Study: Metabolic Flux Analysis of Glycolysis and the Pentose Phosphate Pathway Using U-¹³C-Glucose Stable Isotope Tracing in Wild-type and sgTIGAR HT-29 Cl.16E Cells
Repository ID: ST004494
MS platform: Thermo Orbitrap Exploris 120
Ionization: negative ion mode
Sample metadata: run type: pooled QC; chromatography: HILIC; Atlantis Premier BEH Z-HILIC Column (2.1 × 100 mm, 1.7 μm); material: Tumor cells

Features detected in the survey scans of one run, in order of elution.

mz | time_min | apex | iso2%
622.9826 | 5.39 | 3.0e4 | -
431.9647 | 5.39 | 2.9e4 | -
585.0750 | 5.40 | 9.9e4 | -
415.9910 | 5.40 | 8.6e4 | -
462.1340 | 5.40 | 7.7e4 | -
592.9931 | 5.40 | 7.3e4 | -
964.2235 | 5.40 | 5.4e4 | -
427.0322 | 5.40 | 4.8e4 | -
986.2066 | 5.40 | 3.8e4 | -
769.9943 | 5.40 | 3.8e4 | -
590.0178 | 5.40 | 3.7e4 | -
515.9899 | 5.40 | 3.5e4 | -
897.9561 | 5.40 | 3.1e4 | -
484.1159 | 5.40 | 3.1e4 | -
877.9895 | 5.40 | 2.9e4 | -
787.2235 | 5.41 | 1.3e5 | -
809.2048 | 5.41 | 1.0e5 | -
413.0165 | 5.41 | 6.4e4 | -
495.0193 | 5.41 | 5.1e4 | -
392.0922 | 5.42 | 1.4e5 | -
696.1074 | 5.42 | 1.3e5 | -
400.0213 | 5.42 | 7.0e4 | -
482.0246 | 5.42 | 5.9e4 | -
577.0227 | 5.42 | 3.8e4 | -
891.2086 | 5.42 | 3.0e4 | -
414.0363 | 5.42 | 2.9e4 | -
796.2106 | 5.43 | 1.1e5 | -
818.1919 | 5.43 | 4.9e4 | -
736.1889 | 5.43 | 4.5e4 | -
718.0895 | 5.43 | 4.3e4 | -
717.1822 | 5.43 | 4.1e4 | -
460.0300 | 5.43 | 3.3e4 | -
878.2137 | 5.43 | 5.1e4 | -
427.0170 | 5.43 | 5.0e4 | -
564.0275 | 5.43 | 4.7e4 | -
646.0306 | 5.43 | 3.2e4 | -
607.1843 | 5.44 | 1.5e5 | 6
614.1245 | 5.44 | 4.1e4 | -
669.9921 | 5.44 | 3.3e4 | -
580.1654 | 5.45 | 4.4e4 | 30
